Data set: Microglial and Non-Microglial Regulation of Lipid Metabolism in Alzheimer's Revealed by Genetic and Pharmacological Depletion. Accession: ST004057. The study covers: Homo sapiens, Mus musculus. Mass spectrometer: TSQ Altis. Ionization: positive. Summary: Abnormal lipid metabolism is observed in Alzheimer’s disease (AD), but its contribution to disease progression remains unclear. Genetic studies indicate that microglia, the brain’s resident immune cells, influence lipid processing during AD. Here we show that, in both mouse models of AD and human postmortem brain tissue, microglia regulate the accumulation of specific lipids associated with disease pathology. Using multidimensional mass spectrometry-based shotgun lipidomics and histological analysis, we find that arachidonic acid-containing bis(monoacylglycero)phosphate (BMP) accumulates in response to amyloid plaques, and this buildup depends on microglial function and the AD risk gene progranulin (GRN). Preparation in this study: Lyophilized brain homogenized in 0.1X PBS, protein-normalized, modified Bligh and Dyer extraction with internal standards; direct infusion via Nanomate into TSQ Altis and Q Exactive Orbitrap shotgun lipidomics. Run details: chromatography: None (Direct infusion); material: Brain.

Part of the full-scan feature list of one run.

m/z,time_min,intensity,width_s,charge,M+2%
746.7,5.27,3.9e5,7,-,-
661.3,5.27,3.6e5,19,-,-
884.7,5.27,3.5e5,11,-,-
887.0,5.27,3.2e5,10,-,-
933.6,5.27,3.1e5,257,-,-
653.7,5.27,2.9e5,19,-,-
625.6,5.27,2.8e5,17,-,-
983.4,5.27,2.7e5,47,-,-
912.2,5.27,2.5e5,10,-,-
949.0,5.27,2.4e5,7,-,-
983.0,5.27,2.3e5,16,-,-
986.1,5.28,4.0e5,4,-,-
786.1,5.28,3.7e5,6,-,-
630.0,5.28,3.3e5,27,-,-
953.6,5.28,3.3e5,12,-,-
893.0,5.28,3.0e5,18,-,-
970.8,5.28,2.9e5,6,-,-
977.4,5.28,2.8e5,51,-,-
980.2,5.28,2.7e5,34,-,-
601.9,5.28,2.6e5,6,-,-
716.0,5.30,3.6e5,17,-,-
887.8,5.30,3.3e5,3,-,-
954.8,5.30,3.2e5,34,-,-
871.7,5.31,3.1e5,12,-,-
950.8,5.31,3.0e5,9,-,-
892.0,5.31,2.9e5,10,-,-
638.5,5.31,2.7e5,14,-,-
886.0,5.32,2.9e5,9,-,-
873.6,5.32,2.6e5,8,-,-
918.1,5.32,2.5e5,11,-,-
860.2,5.34,3.4e5,20,-,-
687.7,5.34,3.3e5,48,-,-
907.2,5.34,3.2e5,18,-,-
973.7,5.34,3.0e5,26,-,-
878.9,5.34,3.0e5,6,-,-
873.2,5.34,2.9e5,14,-,-
609.8,5.34,2.9e5,17,-,-
777.3,5.35,3.8e5,7,-,-
874.5,5.35,3.8e5,14,-,-
933.9,5.35,3.4e5,18,1,-
